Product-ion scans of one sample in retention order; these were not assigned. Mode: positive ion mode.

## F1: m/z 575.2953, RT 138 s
- 70.069(9)
- 84.082(5)
- 86.099(5)
- 98.062(9)
- 120.082(23)
- 126.060(5)
- 136.078(5)
- 175.095(5)
- 197.121(6)
- 198.120(8)
- 202.071(5)
- 211.146(6)
- 217.135(72)
- 218.138(18)
- 219.144(7)
- 226.121(18)
- 227.131(8)
- 234.112(17)
- 244.140(5)
- 245.131(41)
- 246.135(9)
- 251.149(7)
- 257.068(5)
- 314.145(9)
- 323.192(9)
- 331.164(72)
- 332.167(9)
- 361.145(5)
- 362.142(7)
- 428.216(100)
- 429.216(25)
- 430.224(7)
- 441.228(5)
- 442.246(5)
- 470.242(6)
- 575.293(10)

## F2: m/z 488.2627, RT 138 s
- 70.066(6)
- 120.084(23)
- 130.052(6)
- 147.079(25)
- 155.087(5)
- 181.099(5)
- 183.151(5)
- 184.152(3)
- 201.135(3)
- 211.145(11)
- 217.135(60)
- 218.139(10)
- 227.104(18)
- 244.133(100)
- 245.126(57)
- 261.126(6)
- 279.135(3)
- 341.182(83)
- 342.182(22)
- 376.179(6)
- 391.186(3)

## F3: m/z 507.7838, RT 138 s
- 96.083(7)
- 139.046(8)
- 151.089(8)
- 155.094(12)
- 166.078(7)
- 168.105(8)
- 181.099(16)
- 183.094(8)
- 185.092(8)
- 191.084(10)
- 199.110(8)
- 211.140(10)
- 215.148(13)
- 217.118(100)
- 223.112(8)
- 237.113(10)
- 246.121(16)
- 254.137(8)
- 266.124(46)
- 272.137(8)
- 295.153(13)
- 296.151(10)
- 300.148(14)
- 312.191(11)
- 314.170(53)
- 328.172(27)
- 335.188(15)
- 345.172(27)
- 346.165(23)
- 363.179(24)
- 364.185(12)
- 392.165(9)
- 471.244(8)
- 473.232(11)
- 474.212(35)
- 476.256(9)

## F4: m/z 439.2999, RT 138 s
- 70.067(25)
- 86.099(26)
- 98.061(8)
- 110.072(8)
- 116.076(11)
- 124.122(7)
- 126.054(8)
- 128.073(9)
- 129.106(7)
- 140.085(7)
- 148.118(6)
- 150.127(6)
- 157.062(7)
- 167.156(6)
- 183.150(93)
- 184.158(9)
- 185.092(8)
- 186.125(9)
- 195.108(7)
- 211.146(100)
- 213.127(58)
- 214.137(9)
- 215.142(6)
- 217.115(13)
- 226.104(6)
- 227.092(6)
- 229.156(92)
- 235.115(7)
- 271.144(6)
- 276.174(7)
- 281.143(7)
- 326.207(50)
- 327.214(9)
- 343.189(10)
- 357.213(7)
- 439.294(8)

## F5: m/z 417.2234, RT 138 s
- 70.066(6)
- 104.058(17)
- 120.082(27)
- 121.083(7)
- 125.068(6)
- 127.091(17)
- 129.099(6)
- 130.086(9)
- 145.070(7)
- 147.118(17)
- 153.101(6)
- 155.082(11)
- 173.025(6)
- 173.091(16)
- 181.064(6)
- 199.127(6)
- 201.106(12)
- 211.146(31)
- 217.132(21)
- 218.134(8)
- 226.159(8)
- 227.155(8)
- 230.109(7)
- 244.169(100)
- 245.161(13)
- 263.138(6)
- 270.146(27)
- 271.155(12)
- 274.165(6)
- 284.159(6)
- 300.175(8)
- 303.157(6)
- 312.146(7)
- 360.170(6)
- 391.246(11)
- 392.239(7)

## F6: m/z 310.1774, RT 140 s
- 70.068(30)
- 71.069(3)
- 84.079(13)
- 104.054(24)
- 113.068(4)
- 115.083(5)
- 120.083(28)
- 129.106(9)
- 130.089(15)
- 131.088(5)
- 147.115(29)
- 148.118(4)
- 209.122(6)
- 217.135(37)
- 218.138(8)
- 226.157(16)
- 244.167(100)
- 245.161(8)
- 246.170(5)
- 300.170(18)
- 301.173(8)
- 304.164(4)

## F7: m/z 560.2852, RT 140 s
- 120.084(5)
- 141.103(15)
- 169.098(30)
- 217.133(9)
- 227.104(3)
- 245.116(100)
- 246.119(14)
- 298.152(4)
- 316.167(7)
- 392.181(8)

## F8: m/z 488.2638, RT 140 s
- 70.068(27)
- 116.074(7)
- 120.084(22)
- 121.083(7)
- 126.054(8)
- 130.055(7)
- 136.076(25)
- 147.077(20)
- 151.089(4)
- 168.091(5)
- 183.151(6)
- 195.115(8)
- 211.145(10)
- 217.136(62)
- 218.139(12)
- 219.133(5)
- 226.114(4)
- 227.102(11)
- 233.131(18)
- 234.154(4)
- 244.131(98)
- 245.131(55)
- 246.138(13)
- 261.123(17)
- 279.133(8)
- 282.159(5)
- 310.167(5)
- 324.162(11)
- 336.161(4)
- 341.184(100)
- 342.184(26)
- 358.153(6)
- 372.295(5)
- 374.204(6)
- 376.182(8)
- 445.738(5)

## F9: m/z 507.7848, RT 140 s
- 70.068(23)
- 155.095(13)
- 180.118(13)
- 181.100(41)
- 191.083(20)
- 199.108(24)
- 208.110(34)
- 209.092(14)
- 217.120(100)
- 218.124(17)
- 219.124(11)
- 235.118(18)
- 237.117(40)
- 245.102(23)
- 246.121(14)
- 248.113(12)
- 249.103(12)
- 254.134(32)
- 255.116(22)
- 262.131(10)
- 266.128(32)
- 268.140(11)
- 272.142(16)
- 314.172(41)
- 318.160(14)
- 328.174(45)
- 328.677(11)
- 339.205(22)
- 345.166(31)
- 351.012(10)
- 363.181(44)
- 386.222(16)
- 392.169(13)
- 446.209(11)
- 474.211(38)
- 491.243(12)

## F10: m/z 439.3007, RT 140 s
- 70.069(6)
- 86.099(15)
- 98.062(10)
- 101.076(10)
- 103.059(5)
- 110.072(4)
- 126.054(6)
- 142.092(5)
- 167.090(5)
- 167.156(10)
- 168.155(5)
- 183.148(85)
- 184.156(7)
- 187.109(7)
- 188.104(5)
- 194.140(5)
- 201.124(8)
- 203.132(5)
- 211.144(74)
- 212.147(20)
- 213.124(22)
- 216.100(5)
- 224.153(6)
- 225.166(5)
- 229.154(100)
- 230.148(10)
- 240.097(5)
- 246.124(8)
- 270.190(5)
- 302.159(6)
- 324.236(6)
- 326.209(66)
- 327.210(8)
- 345.658(7)
- 346.140(7)
- 409.189(5)

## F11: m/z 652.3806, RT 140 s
- 86.099(4)
- 116.070(5)
- 162.089(3)
- 180.119(4)
- 183.151(5)
- 207.105(4)
- 208.110(14)
- 209.100(6)
- 211.145(10)
- 217.120(37)
- 226.123(7)
- 244.130(7)
- 245.128(5)
- 276.171(9)
- 314.174(100)
- 315.180(12)
- 321.193(11)
- 322.184(22)
- 339.204(35)
- 391.240(7)
- 419.226(8)
- 427.259(9)
- 634.351(12)
- 635.358(4)

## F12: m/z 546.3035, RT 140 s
- 101.070(3)
- 116.072(14)
- 133.931(3)
- 136.079(7)
- 143.119(7)
- 159.089(3)
- 171.116(6)
- 198.140(3)
- 205.126(3)
- 206.141(3)
- 221.138(4)
- 229.151(8)
- 233.131(100)
- 234.134(12)
- 235.132(4)
- 261.126(68)
- 262.129(3)
- 263.141(5)
- 268.170(10)
- 279.134(26)
- 280.139(6)
- 281.143(4)
- 298.118(3)
- 376.188(16)
- 377.194(8)
- 403.207(3)

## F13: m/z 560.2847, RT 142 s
- 70.067(4)
- 120.083(6)
- 141.104(13)
- 169.098(35)
- 217.132(9)
- 245.116(100)
- 246.119(12)
- 298.160(4)
- 316.167(9)
- 392.183(7)

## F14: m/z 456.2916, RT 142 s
- 87.101(7)
- 98.099(5)
- 101.072(5)
- 102.072(5)
- 115.089(13)
- 129.077(6)
- 132.100(5)
- 147.073(5)
- 154.073(5)
- 158.122(5)
- 161.105(6)
- 169.137(42)
- 181.107(7)
- 184.096(6)
- 197.130(46)
- 198.123(32)
- 215.137(7)
- 226.120(100)
- 227.132(5)
- 229.147(9)
- 242.150(40)
- 243.135(32)
- 244.128(11)
- 245.122(7)
- 260.161(38)
- 261.166(10)
- 263.138(24)
- 307.207(5)
- 340.196(17)
- 341.180(11)
- 343.194(8)
- 357.216(68)
- 358.213(7)
- 360.191(30)
- 393.256(5)
- 439.262(6)

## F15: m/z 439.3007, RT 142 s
- 70.069(38)
- 86.095(12)
- 98.061(7)
- 144.127(4)
- 167.122(4)
- 180.028(6)
- 183.151(68)
- 184.154(10)
- 195.116(9)
- 197.127(9)
- 209.104(5)
- 211.145(80)
- 212.149(12)
- 213.124(11)
- 215.137(5)
- 225.147(6)
- 226.114(5)
- 227.073(5)
- 229.156(100)
- 230.155(17)
- 235.105(4)
- 237.162(5)
- 245.150(7)
- 250.186(5)
- 253.138(5)
- 260.102(5)
- 279.137(6)
- 285.800(4)
- 310.117(5)
- 316.145(5)
- 324.235(9)
- 326.209(82)
- 327.214(17)
- 348.115(5)
- 374.179(6)
- 396.168(5)

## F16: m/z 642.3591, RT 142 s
- 115.088(20)
- 128.109(8)
- 169.098(11)
- 198.128(42)
- 213.089(17)
- 213.164(10)
- 217.120(12)
- 226.120(91)
- 227.124(21)
- 229.148(14)
- 238.726(10)
- 239.133(9)
- 240.087(9)
- 258.113(12)
- 269.112(14)
- 285.154(12)
- 299.164(9)
- 312.156(22)
- 317.291(13)
- 330.158(13)
- 342.185(8)
- 355.158(51)
- 356.165(10)
- 357.176(14)
- 358.170(9)
- 373.174(11)
- 375.189(14)
- 412.182(13)
- 426.228(9)
- 455.214(24)
- 469.994(10)
- 472.238(100)
- 474.245(9)
- 530.328(9)
- 598.564(9)
- 640.312(11)

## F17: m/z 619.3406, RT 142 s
- 70.069(6)
- 104.054(10)
- 105.055(6)
- 120.082(16)
- 129.106(10)
- 147.110(23)
- 181.106(12)
- 187.109(6)
- 201.109(21)
- 207.123(6)
- 213.083(6)
- 217.132(21)
- 226.168(10)
- 229.105(12)
- 230.109(9)
- 238.204(6)
- 244.167(100)
- 245.160(13)
- 246.139(8)
- 250.165(7)
- 263.143(8)
- 294.190(6)
- 318.120(7)
- 328.170(12)
- 358.152(19)
- 376.168(40)
- 377.169(6)
- 391.237(16)
- 392.236(11)
- 402.192(6)
- 457.154(6)
- 472.213(6)
- 473.211(8)
- 488.290(8)
- 601.338(8)
- 610.285(6)

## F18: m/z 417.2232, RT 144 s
- 70.069(15)
- 107.050(3)
- 116.072(15)
- 120.083(18)
- 127.088(89)
- 128.089(4)
- 155.083(100)
- 156.084(16)
- 217.136(8)
- 229.164(4)
- 244.167(8)
- 245.134(6)
- 263.139(6)
- 274.153(5)
- 302.146(6)
- 345.160(3)
- 403.458(3)

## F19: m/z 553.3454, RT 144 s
- 86.100(5)
- 104.051(4)
- 167.087(4)
- 183.150(17)
- 184.116(5)
- 195.079(10)
- 210.159(3)
- 211.145(21)
- 212.106(33)
- 213.113(7)
- 229.156(100)
- 230.156(7)
- 239.146(3)
- 244.131(4)
- 245.125(4)
- 267.139(5)
- 297.190(3)
- 307.177(5)
- 308.165(5)
- 309.145(30)
- 325.189(19)
- 326.183(8)
- 343.201(8)
- 440.249(20)
- 441.257(5)
- 536.300(4)
- 553.338(9)

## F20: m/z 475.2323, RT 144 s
- 70.065(6)
- 153.068(7)
- 154.052(4)
- 159.092(4)
- 171.080(30)
- 183.148(8)
- 212.104(4)
- 219.080(24)
- 220.082(4)
- 229.156(100)
- 230.158(14)

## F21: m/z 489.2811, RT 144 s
- 70.066(17)
- 86.100(9)
- 98.061(11)
- 116.074(27)
- 117.079(4)
- 120.084(8)
- 136.077(37)
- 137.075(5)
- 183.149(62)
- 184.152(6)
- 203.105(5)
- 210.092(4)
- 211.145(60)
- 212.149(17)
- 217.127(9)
- 227.111(7)
- 229.156(12)
- 233.132(100)
- 234.135(9)
- 235.131(5)
- 244.144(6)
- 245.125(25)
- 246.129(5)
- 261.126(51)
- 262.121(8)
- 263.137(20)
- 279.138(36)
- 280.136(9)
- 327.222(4)
- 341.181(5)
- 374.205(13)
- 375.219(10)
- 376.182(24)
- 391.199(9)
- 421.464(5)
- 489.280(7)

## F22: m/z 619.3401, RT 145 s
- 84.082(5)
- 104.057(8)
- 120.082(14)
- 129.081(6)
- 143.119(9)
- 147.113(14)
- 155.074(8)
- 185.092(6)
- 201.110(6)
- 202.107(6)
- 215.125(6)
- 217.140(12)
- 226.156(29)
- 229.104(30)
- 230.108(14)
- 244.169(100)
- 245.145(15)
- 246.133(6)
- 247.138(10)
- 248.147(6)
- 254.133(6)
- 314.164(10)
- 315.171(6)
- 341.181(6)
- 358.168(8)
- 376.172(25)
- 377.163(7)
- 383.146(6)
- 391.242(39)
- 392.235(13)
- 415.167(6)
- 488.281(17)
- 489.290(11)
- 557.304(6)
- 597.223(6)
- 619.334(28)

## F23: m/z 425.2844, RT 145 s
- 70.067(13)
- 72.084(7)
- 86.099(15)
- 98.061(3)
- 116.071(16)
- 137.076(3)
- 169.134(55)
- 170.134(3)
- 183.150(54)
- 184.153(5)
- 185.171(9)
- 197.130(48)
- 198.134(3)
- 199.127(3)
- 211.146(100)
- 212.147(18)
- 215.142(40)
- 216.137(3)
- 229.152(8)
- 241.153(4)
- 284.089(3)
- 310.214(12)
- 311.223(5)
- 312.196(6)
- 329.231(3)
- 333.990(3)
- 334.328(4)

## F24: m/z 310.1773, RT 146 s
- 70.069(44)
- 71.070(6)
- 84.082(6)
- 104.055(12)
- 105.075(5)
- 116.069(5)
- 120.085(29)
- 124.079(7)
- 125.076(6)
- 129.107(19)
- 130.088(21)
- 131.054(4)
- 147.115(44)
- 148.114(4)
- 153.095(5)
- 158.105(5)
- 166.102(5)
- 178.168(4)
- 182.103(5)
- 186.100(5)
- 193.120(5)
- 200.145(4)
- 209.129(14)
- 217.135(52)
- 218.134(6)
- 220.077(5)
- 226.162(20)
- 227.141(7)
- 228.146(5)
- 240.126(4)
- 244.166(100)
- 245.159(9)
- 278.115(4)
- 282.158(7)
- 300.172(14)
- 301.702(4)

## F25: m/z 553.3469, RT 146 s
- 70.067(4)
- 167.083(7)
- 183.151(16)
- 184.111(7)
- 195.080(9)
- 211.146(14)
- 212.106(56)
- 213.109(6)
- 229.157(100)
- 230.159(11)
- 239.141(6)
- 267.137(12)
- 292.126(3)
- 307.179(5)
- 308.168(5)
- 309.147(22)
- 310.152(3)
- 325.189(23)
- 326.179(8)
- 327.175(4)
- 343.197(10)
- 344.200(4)
- 423.227(4)
- 440.252(20)
- 441.255(7)

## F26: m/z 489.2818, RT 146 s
- 70.069(20)
- 71.075(3)
- 86.099(8)
- 116.073(12)
- 119.052(3)
- 136.077(58)
- 137.088(3)
- 183.150(58)
- 184.156(7)
- 201.122(5)
- 211.144(95)
- 212.146(10)
- 213.147(3)
- 229.146(4)
- 233.130(100)
- 234.132(17)
- 245.126(7)
- 261.126(65)
- 262.121(9)
- 263.139(25)
- 264.143(4)
- 279.137(56)
- 280.140(7)
- 374.206(16)
- 376.189(22)
- 392.219(3)

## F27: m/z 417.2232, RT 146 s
- 116.072(12)
- 120.083(15)
- 127.089(71)
- 128.089(7)
- 130.064(4)
- 140.070(3)
- 155.082(100)
- 156.087(9)
- 217.135(11)
- 245.179(3)
- 263.142(9)
- 273.141(3)
- 274.155(17)
- 284.148(4)
- 302.151(4)
- 362.119(3)
- 366.158(4)
- 377.378(3)

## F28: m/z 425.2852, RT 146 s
- 70.066(13)
- 71.070(6)
- 86.100(9)
- 116.073(13)
- 120.079(4)
- 126.054(7)
- 153.101(4)
- 158.077(4)
- 167.158(4)
- 169.134(66)
- 170.127(5)
- 173.091(4)
- 183.149(79)
- 184.151(10)
- 197.128(50)
- 198.130(11)
- 199.145(4)
- 211.145(100)
- 211.225(5)
- 212.150(13)
- 213.122(5)
- 215.139(25)
- 216.152(7)
- 226.151(4)
- 229.162(4)
- 233.131(4)
- 241.160(4)
- 244.160(4)
- 250.155(4)
- 282.224(4)
- 307.031(4)
- 310.213(11)
- 311.216(5)
- 312.199(12)
- 360.121(4)
- 398.162(4)

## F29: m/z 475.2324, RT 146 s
- 70.064(4)
- 71.070(5)
- 85.049(4)
- 86.094(11)
- 104.051(4)
- 106.050(4)
- 110.072(4)
- 126.057(4)
- 159.085(8)
- 167.123(4)
- 169.134(4)
- 171.079(32)
- 172.086(5)
- 183.151(4)
- 184.156(4)
- 185.074(4)
- 217.132(4)
- 218.134(5)
- 219.084(20)
- 221.103(5)
- 227.101(4)
- 229.069(5)
- 229.155(100)
- 230.168(9)
- 243.138(5)
- 245.118(4)
- 280.159(4)
- 281.120(4)
- 284.121(5)
- 292.127(4)
- 325.126(5)
- 362.204(4)
- 370.181(6)
- 377.180(4)
- 378.171(5)
- 468.162(4)

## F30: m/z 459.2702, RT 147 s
- 70.068(9)
- 72.095(3)
- 74.061(4)
- 87.101(3)
- 98.063(9)
- 120.084(5)
- 126.059(9)
- 153.135(4)
- 167.114(5)
- 169.136(33)
- 170.135(7)
- 195.113(7)
- 197.128(34)
- 198.133(3)
- 201.119(6)
- 213.125(6)
- 217.139(5)
- 234.792(3)
- 245.119(4)
- 247.122(5)
- 256.169(3)
- 263.140(88)
- 264.140(18)
- 265.142(5)
- 358.200(4)
- 360.194(100)
- 361.201(10)
- 362.216(3)

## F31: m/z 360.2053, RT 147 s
- 70.067(18)
- 104.051(9)
- 120.077(12)
- 121.087(9)
- 144.104(11)
- 153.108(10)
- 156.080(7)
- 170.069(12)
- 175.110(9)
- 177.080(11)
- 185.109(8)
- 187.100(12)
- 189.137(7)
- 199.109(9)
- 211.103(12)
- 212.116(8)
- 215.150(9)
- 216.124(10)
- 217.140(14)
- 218.143(20)
- 225.127(8)
- 226.075(11)
- 227.797(4)
- 228.118(9)
- 229.157(100)
- 230.157(16)
- 241.154(11)
- 246.178(11)
- 248.143(10)
- 263.138(7)
- 284.142(10)
- 326.219(8)
- 334.071(11)

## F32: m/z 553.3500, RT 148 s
- 70.067(4)
- 86.099(3)
- 167.083(6)
- 183.150(14)
- 184.111(8)
- 195.078(7)
- 211.147(15)
- 212.106(43)
- 213.107(5)
- 229.157(100)
- 230.159(11)
- 239.141(5)
- 267.137(9)
- 307.180(5)
- 308.164(7)
- 309.148(19)
- 325.190(22)
- 326.179(10)
- 343.199(10)
- 423.226(4)
- 440.252(22)
- 441.255(5)

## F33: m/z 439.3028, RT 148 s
- 70.067(13)
- 86.097(7)
- 98.062(8)
- 116.070(4)
- 126.060(8)
- 167.150(3)
- 183.150(47)
- 184.153(4)
- 211.145(42)
- 212.144(8)
- 229.156(100)
- 230.159(14)
- 326.211(90)
- 327.207(13)

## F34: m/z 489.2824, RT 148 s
- 70.067(14)
- 114.059(6)
- 116.073(14)
- 120.079(12)
- 129.106(7)
- 136.075(43)
- 137.084(14)
- 147.081(6)
- 154.072(10)
- 155.083(6)
- 166.086(6)
- 173.125(6)
- 183.150(45)
- 189.121(7)
- 195.079(6)
- 197.130(6)
- 211.145(83)
- 212.146(10)
- 217.135(16)
- 227.102(17)
- 229.153(26)
- 233.128(57)
- 234.139(11)
- 244.166(6)
- 245.127(100)
- 246.132(16)
- 261.126(39)
- 262.127(8)
- 263.141(61)
- 264.139(14)
- 279.137(32)
- 284.121(6)
- 346.654(6)
- 374.191(9)
- 376.195(17)
- 400.149(6)

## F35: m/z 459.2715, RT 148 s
- 70.067(5)
- 98.063(4)
- 166.089(3)
- 169.133(35)
- 195.115(4)
- 197.128(22)
- 229.159(4)
- 263.140(100)
- 264.147(11)
- 360.192(79)
- 361.199(20)

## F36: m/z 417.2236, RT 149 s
- 70.069(20)
- 71.070(5)
- 112.094(4)
- 116.076(13)
- 120.084(11)
- 127.089(65)
- 128.094(13)
- 130.064(3)
- 135.098(5)
- 138.056(6)
- 154.086(6)
- 155.082(100)
- 156.091(10)
- 157.085(8)
- 176.132(5)
- 177.098(3)
- 197.100(5)
- 211.075(4)
- 217.142(6)
- 223.085(5)
- 239.120(4)
- 245.130(8)
- 256.137(6)
- 263.149(5)
- 264.147(6)
- 271.123(5)
- 273.121(4)
- 274.157(9)
- 302.151(8)
- 311.133(4)
- 311.717(5)
- 318.176(4)
- 337.166(6)
- 360.194(6)
- 363.152(6)
- 400.213(6)

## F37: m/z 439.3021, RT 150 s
- 70.068(14)
- 86.098(8)
- 98.061(11)
- 126.057(4)
- 183.150(36)
- 184.153(4)
- 195.114(4)
- 211.146(35)
- 212.146(3)
- 229.157(100)
- 230.160(10)
- 326.211(94)
- 327.212(13)

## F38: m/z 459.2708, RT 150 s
- 70.068(10)
- 98.063(5)
- 169.136(19)
- 170.135(7)
- 195.116(4)
- 197.129(14)
- 229.157(5)
- 263.141(100)
- 264.144(14)
- 360.194(70)
- 361.197(13)

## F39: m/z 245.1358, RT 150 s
- 70.067(9)
- 84.036(4)
- 98.064(21)
- 103.057(7)
- 110.072(4)
- 113.109(4)
- 120.082(30)
- 121.088(24)
- 126.075(4)
- 130.079(4)
- 153.069(17)
- 154.075(100)
- 155.076(8)
- 167.074(4)
- 172.113(24)
- 173.075(3)
- 185.118(4)
- 186.093(3)
- 201.111(3)
- 213.136(3)
- 217.141(6)
- 218.136(7)
- 225.061(3)

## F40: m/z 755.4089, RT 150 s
- 167.081(10)
- 184.113(15)
- 195.078(7)
- 196.079(3)
- 212.105(65)
- 213.111(3)
- 229.156(100)
- 230.160(5)
- 264.134(3)
- 298.149(4)
- 300.128(3)
- 309.147(6)
- 316.156(11)
- 325.190(3)
- 343.207(5)
- 413.203(4)
- 414.208(3)
- 439.300(4)
- 440.250(52)
- 441.257(13)
- 510.226(3)
- 527.249(5)

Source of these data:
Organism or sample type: Pseudomonas aeruginosa
MS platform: microTOF LC
Strain: PA14
Extract: ethyl acetate/methanol
Genotype: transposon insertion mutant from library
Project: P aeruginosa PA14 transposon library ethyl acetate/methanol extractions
